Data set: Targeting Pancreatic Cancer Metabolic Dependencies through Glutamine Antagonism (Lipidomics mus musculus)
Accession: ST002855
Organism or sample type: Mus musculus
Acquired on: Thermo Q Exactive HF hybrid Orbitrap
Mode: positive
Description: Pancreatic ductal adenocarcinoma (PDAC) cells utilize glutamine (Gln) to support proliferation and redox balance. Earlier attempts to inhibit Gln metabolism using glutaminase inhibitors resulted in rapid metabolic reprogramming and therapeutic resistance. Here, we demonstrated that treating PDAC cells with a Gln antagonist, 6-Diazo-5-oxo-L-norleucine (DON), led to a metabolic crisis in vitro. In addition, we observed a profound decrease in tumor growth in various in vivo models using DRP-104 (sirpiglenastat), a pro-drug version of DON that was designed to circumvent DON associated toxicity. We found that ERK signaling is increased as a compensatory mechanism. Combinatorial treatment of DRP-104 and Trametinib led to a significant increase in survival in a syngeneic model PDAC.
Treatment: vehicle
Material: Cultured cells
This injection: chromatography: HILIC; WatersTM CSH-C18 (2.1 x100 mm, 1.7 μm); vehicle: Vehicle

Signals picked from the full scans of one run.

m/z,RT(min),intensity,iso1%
514.0990,1.87,2.4e4,-
419.2758,1.87,1.9e4,-
491.1221,1.87,1.7e4,-
490.4106,1.87,1.4e4,-
431.1190,1.87,1.4e4,-
453.1658,1.89,4.6e4,21
438.3794,1.89,3.5e4,32
492.2638,1.89,3.4e4,-
387.1369,1.89,2.4e4,27
433.2967,1.92,1.4e4,-
446.3173,1.94,3.3e4,30
375.2432,1.94,2.8e4,25
468.3008,1.94,2.3e4,35
351.1943,1.94,2.2e4,24
473.2651,1.94,2.1e4,-
633.3961,1.96,2.8e4,-
363.2894,1.98,2.7e4,32
623.3200,1.98,2.3e4,30
504.3239,1.98,1.5e4,26
394.3532,1.98,1.4e4,30
355.2170,2.00,3.2e4,-
645.3021,2.00,2.2e4,34
430.2858,2.02,2.8e4,37
653.5989,2.05,2.0e5,50
599.3199,2.05,8.4e4,31
621.3019,2.05,8.2e4,28
643.2840,2.05,3.7e4,30
711.6406,2.05,3.6e4,51
378.2406,2.05,2.7e4,22
691.6256,2.05,1.7e4,46
595.2860,2.05,1.4e4,-
468.3088,2.07,7.7e4,21
524.2989,2.07,4.9e4,26
947.8010,2.07,4.9e4,62
467.1816,2.07,3.0e4,27
767.5761,2.07,2.0e4,45
555.2931,2.07,2.0e4,31
426.2052,2.09,1.5e4,-
747.3687,2.09,1.4e4,55
399.2509,2.11,4.5e4,21
505.1281,2.11,4.0e4,25
527.1102,2.11,2.6e4,55
443.1378,2.11,2.2e4,22
363.1964,2.11,1.7e4,-
401.1525,2.11,1.5e4,-
351.1562,2.13,1.7e5,22
581.3091,2.13,6.0e4,33
470.1562,2.13,4.9e4,-
353.2301,2.13,1.7e4,-
384.2535,2.15,3.2e4,28
544.3404,2.15,1.7e4,-
359.2473,2.15,1.4e4,-
405.2904,2.18,1.3e5,27
494.3245,2.18,1.2e5,28
516.3068,2.18,1.9e4,38
435.3684,2.18,1.4e4,-
419.2758,2.20,1.9e4,-
702.5008,2.20,1.7e4,41
491.2604,2.22,9.0e4,-
658.4747,2.22,4.2e4,29
411.0941,2.22,3.7e4,24
482.2299,2.22,2.8e4,16
358.9802,2.24,5.4e4,-
360.9784,2.24,2.6e4,-
365.3052,2.24,1.4e4,-
358.3105,2.24,1.4e4,29
359.9881,2.26,6.3e4,13
614.4484,2.26,5.4e4,35
547.2808,2.26,2.3e4,37
489.2276,2.26,2.1e4,35
570.4217,2.29,7.1e4,27
555.8902,2.29,6.4e4,-
578.9062,2.29,3.4e4,-
376.3576,2.31,3.7e4,23
520.3410,2.31,1.5e4,40
466.2352,2.31,1.4e4,38
526.3955,2.33,5.4e4,29
402.2383,2.35,6.3e4,21
454.3289,2.35,4.0e4,24
492.2638,2.35,2.4e4,-
482.3247,2.35,1.6e4,-
362.2455,2.35,1.5e4,-
482.3691,2.37,3.6e4,17
380.3313,2.37,3.3e4,30
634.4535,2.37,1.5e4,35
424.2202,2.39,4.5e4,21
585.3404,2.42,3.3e4,29
496.4212,2.42,1.9e4,27
438.3429,2.42,1.5e4,-
590.4270,2.44,1.5e4,35
355.3028,2.46,5.7e4,24
473.2651,2.46,2.2e4,-
425.2877,2.46,1.8e4,-
480.3454,2.48,3.3e4,28
546.4006,2.48,1.7e4,38
554.1763,2.53,6.5e4,41
371.1014,2.53,5.9e4,28
374.3418,2.53,5.8e4,31
376.3575,2.53,3.5e4,24
461.3585,2.53,2.9e4,-
355.0699,2.53,2.2e4,19
452.3945,2.53,1.8e4,18
360.3260,2.55,5.7e4,26
445.3216,2.55,3.2e4,23
436.3901,2.55,1.7e4,-
426.3004,2.55,1.7e4,-
537.8793,2.57,1.7e5,-
533.8849,2.57,4.9e4,24
537.9158,2.57,2.3e4,-
443.3048,2.57,2.0e4,-
404.2537,2.59,7.6e4,20
351.2730,2.61,4.2e4,14
767.7027,2.64,2.2e5,57
747.6881,2.64,4.8e4,49
426.2357,2.64,4.7e4,22
823.6382,2.64,3.0e4,56
399.2507,2.64,2.8e4,34
973.8342,2.64,1.4e4,81
785.6922,2.64,1.4e4,-
352.2635,2.66,1.6e4,-
429.2615,2.70,2.1e4,39
407.2793,2.70,1.9e4,-
644.4950,2.70,1.7e4,38
583.3246,2.72,5.8e4,37
601.3356,2.72,4.0e4,29
623.3175,2.72,3.6e4,25
645.2996,2.72,1.8e4,35
528.3376,2.72,1.5e4,45
468.3451,2.72,1.4e4,24
518.3223,2.74,8.8e4,26
376.3575,2.74,3.8e4,23
600.4688,2.74,2.5e4,26
783.0244,2.74,1.7e4,-
526.3145,2.76,2.5e4,26
510.2611,2.76,1.8e4,30
556.4424,2.79,3.9e4,27
504.3376,2.81,2.2e5,40
358.3468,2.81,1.8e5,28
551.3817,2.83,1.9e5,29
633.3850,2.83,1.4e4,-
550.3756,2.83,1.4e4,-
528.3936,2.85,7.4e4,-
544.3377,2.85,5.6e4,31
512.4161,2.85,5.2e4,28
354.2431,2.85,4.8e4,28
463.1306,2.85,2.6e4,35
636.3596,2.85,2.5e4,31
454.2927,2.85,2.4e4,-
445.1206,2.85,2.3e4,-
485.1128,2.85,2.0e4,46
353.2663,2.85,2.0e4,-
578.9060,2.90,3.5e4,-
537.9158,2.90,2.0e4,-
375.2506,2.90,1.8e4,32
578.4107,2.90,1.6e4,37
468.3896,2.92,7.4e4,23
429.2614,2.92,2.1e4,-
480.3373,2.94,6.9e4,36
424.3633,2.96,7.6e4,24
425.2663,2.96,7.0e4,29
376.3186,2.96,3.2e4,-
403.2845,2.96,2.4e4,28
685.2043,2.96,1.9e4,62
487.3522,2.96,1.7e4,-
359.2404,2.96,1.5e4,-
491.2600,2.98,2.1e5,24
480.3086,2.98,7.5e4,25
520.3119,2.98,3.1e4,28
642.4792,2.98,2.3e4,28
407.3368,2.98,2.0e4,27
377.3263,2.98,1.9e4,32
502.2907,2.98,1.8e4,-
464.2127,2.98,1.8e4,26
394.3530,2.98,1.8e4,-
624.2370,2.98,1.7e4,-
478.2646,2.98,1.7e4,28
534.3276,2.98,1.6e4,-
471.1628,2.98,1.4e4,-
352.3211,3.00,3.9e4,30
698.2558,3.00,2.3e4,-
540.3170,3.00,1.8e4,-
480.3451,3.03,1.0e5,27
488.3161,3.03,4.6e4,34
371.2482,3.03,3.2e4,27
598.4529,3.03,2.5e4,36
360.3109,3.03,2.1e4,-
374.3028,3.03,1.4e4,-
555.8899,3.05,1.2e5,18
597.9370,3.05,8.4e4,22
578.9058,3.05,6.9e4,19
535.8839,3.05,6.6e4,-
363.3104,3.05,6.5e4,23
533.8848,3.05,5.8e4,19
380.3370,3.05,4.1e4,20
553.8946,3.05,2.7e4,-
554.9061,3.05,2.7e4,-
595.9425,3.05,1.8e4,-
619.9191,3.05,1.7e4,-
502.3271,3.05,1.7e4,-
478.8652,3.05,1.6e4,-
576.9106,3.05,1.5e4,-
351.2506,3.07,6.1e4,22
354.2429,3.07,3.5e4,31
355.2823,3.07,2.3e4,-
724.4108,3.09,2.7e4,42
554.4266,3.09,2.1e4,-
654.3326,3.11,2.0e5,39
637.3059,3.11,1.2e5,36
695.3591,3.11,5.8e4,48
738.4266,3.11,2.1e4,49
659.2878,3.11,1.7e4,43
408.3624,3.13,6.2e4,35
417.2404,3.13,3.4e4,34
510.4004,3.13,1.6e4,-
379.2843,3.16,9.7e4,23
504.3427,3.16,8.7e4,26
362.2254,3.16,4.6e4,-
506.3605,3.16,4.0e4,32
376.3575,3.18,3.9e4,30
510.3556,3.18,3.6e4,23
473.2649,3.18,2.9e4,-
461.2855,3.18,2.2e4,-
438.2981,3.20,1.1e5,23
460.2799,3.20,2.8e4,-
371.2482,3.20,2.5e4,-
445.3330,3.20,2.4e4,37
482.2622,3.20,1.9e4,-
614.4844,3.20,1.4e4,31
425.2874,3.22,1.9e5,20
403.3055,3.22,1.5e5,23
490.4103,3.22,3.3e4,34
359.2479,3.22,3.0e4,22
446.3170,3.22,2.2e4,33
402.3577,3.22,1.5e4,-
448.3274,3.22,1.4e4,-
512.2191,3.24,2.9e4,37
361.2346,3.24,2.1e4,-
570.4579,3.24,1.7e4,34
559.9489,3.24,1.5e4,-
530.3586,3.26,5.4e4,33
556.3975,3.26,3.9e4,32
356.2912,3.26,2.1e4,-
462.2959,3.29,4.9e4,22
353.2476,3.29,2.7e4,-
526.4317,3.29,1.9e4,34
378.2486,3.29,1.6e4,-
377.2662,3.31,5.7e4,26
355.3319,3.31,3.9e4,-
484.2776,3.31,3.9e4,17
365.2777,3.31,1.5e4,-
464.3137,3.33,4.1e4,32
392.2876,3.33,1.6e4,-
409.3499,3.35,2.8e4,31
389.2668,3.35,2.1e4,-
358.3679,3.35,1.3e4,-
363.3103,3.37,1.1e5,21
510.3368,3.37,1.8e4,-
380.3371,3.37,1.4e4,-
399.3259,3.40,2.8e4,-
419.2754,3.42,2.7e4,-
510.2932,3.42,2.5e4,-
466.3291,3.44,1.6e5,-
524.3712,3.44,6.3e4,-
544.3684,3.46,8.2e4,-
779.7380,3.48,1.9e5,-
411.3076,3.48,1.3e5,-
362.1813,3.48,1.2e5,-
358.5561,3.48,1.2e5,-
597.9361,3.48,6.7e4,-
537.8788,3.51,1.5e5,-
425.2147,3.51,9.6e4,-
355.2828,3.53,4.2e4,-
403.2815,3.55,1.3e5,-
684.2033,3.57,4.0e4,-
456.1920,3.59,5.4e4,-
410.2386,3.59,5.3e4,-
380.2562,3.59,2.9e4,-
461.3585,3.61,4.8e4,-
631.3311,3.61,2.5e4,-
496.3762,3.61,2.4e4,-
389.3260,3.61,2.1e4,-
357.1472,3.61,1.4e4,-
546.3534,3.63,1.5e5,34
520.3122,3.63,1.6e4,-
678.4619,3.63,1.6e4,-
365.2663,3.63,1.4e4,-
468.3899,3.63,1.4e4,-
537.8794,3.66,1.6e5,-
555.8899,3.66,8.3e4,-
597.9372,3.66,6.5e4,-
533.8848,3.66,6.1e4,-
578.9058,3.66,4.5e4,15
535.8838,3.66,3.0e4,-
537.9157,3.66,2.5e4,-
554.9065,3.66,2.0e4,-
526.4318,3.66,1.8e4,-
574.9118,3.66,1.6e4,-
550.2180,3.66,1.4e4,-
554.1764,3.68,7.8e4,35
584.4737,3.68,2.9e4,42
474.2498,3.68,2.2e4,-
595.2030,3.68,1.6e4,53
371.1013,3.70,8.9e4,26
383.2758,3.70,2.0e4,-
424.3634,3.70,1.9e4,-
1020.7783,3.70,1.4e4,48
550.3873,3.72,7.4e4,32
372.2874,3.72,5.6e4,23
376.3189,3.72,4.8e4,-
354.3368,3.72,4.5e4,20
412.3900,3.72,3.0e4,28
398.3055,3.75,1.6e5,-
397.2927,3.75,1.1e5,19
540.4475,3.75,4.3e4,33
482.3244,3.77,1.3e5,25
375.3107,3.77,4.7e4,-
357.3001,3.77,4.1e4,23
504.3064,3.77,3.6e4,32
526.2886,3.77,2.5e4,-
437.3240,3.77,1.9e4,-
653.4589,3.77,1.5e4,48
399.2787,3.77,1.4e4,-
403.2820,3.79,2.1e5,24
419.2563,3.79,2.5e4,22
416.0509,3.79,2.4e4,-
407.3997,3.79,1.8e4,-
382.3105,3.81,1.6e5,27
496.4211,3.81,5.2e4,24
353.2457,3.81,2.4e4,-
366.2462,3.81,1.7e4,-
399.3085,3.83,1.1e5,21
377.3264,3.83,3.7e4,25
429.2980,3.83,2.8e4,-
440.3641,3.83,2.7e4,25
407.3156,3.83,1.6e4,-
401.3417,3.86,3.4e4,-
397.3428,3.86,2.4e4,-
455.3955,3.86,1.6e4,-
435.3683,3.88,3.0e4,-
628.1958,3.88,2.3e4,56
452.3947,3.90,4.8e4,35
425.3240,3.94,3.1e4,30
374.3783,3.97,2.2e5,29
539.3848,3.97,7.1e4,35
508.3767,3.97,5.9e4,27
391.3419,3.97,2.9e4,26
351.2509,3.99,4.0e4,14
408.3686,3.99,3.0e4,30
395.2561,3.99,2.1e4,-
369.2402,3.99,1.7e4,-
444.3801,4.01,1.3e5,22
408.3087,4.01,9.8e4,21
365.3891,4.01,1.9e4,-
560.4003,4.03,9.9e4,38
424.2826,4.03,1.9e4,-
487.3608,4.03,1.8e4,-
1136.8617,4.03,1.4e4,50
363.2869,4.06,1.7e5,21
387.2796,4.06,1.6e5,31
436.3939,4.06,2.7e4,-
758.4845,4.08,1.7e4,-
510.3922,4.10,1.4e5,26
360.3261,4.10,4.6e4,28
670.3100,4.10,3.8e4,36
653.2832,4.10,2.5e4,35
711.3364,4.10,2.2e4,-
532.3743,4.10,1.9e4,-
483.3811,4.12,4.9e4,35
443.3889,4.12,2.5e4,33
425.3780,4.12,2.2e4,-
519.4526,4.12,2.0e4,-
538.3872,4.12,1.8e4,-
511.2832,4.14,1.7e5,29
369.3517,4.14,1.2e5,29
413.2665,4.14,9.3e4,26
552.3098,4.14,6.8e4,28
596.2611,4.14,6.6e4,26
555.8899,4.14,5.6e4,-
432.3325,4.14,4.9e4,-
631.2320,4.14,2.9e4,33
593.2865,4.14,2.9e4,33
569.2419,4.14,2.0e4,39
593.9061,4.14,1.9e4,-
500.3224,4.14,1.8e4,28
593.9428,4.14,1.7e4,-
527.2572,4.14,1.7e4,-
654.2193,4.14,1.6e4,31
653.2146,4.14,1.5e4,-
592.3792,4.14,1.4e4,49
466.3295,4.16,7.2e4,25
394.2742,4.16,2.1e4,36
478.3893,4.16,2.1e4,-
488.3114,4.19,1.8e4,-
430.3896,4.19,1.7e4,27
444.3800,4.25,8.6e4,24
408.3087,4.25,4.7e4,-
405.2980,4.25,2.8e4,26
393.3084,4.28,1.9e4,-
468.3451,4.30,6.3e4,24
371.3262,4.30,3.0e4,17
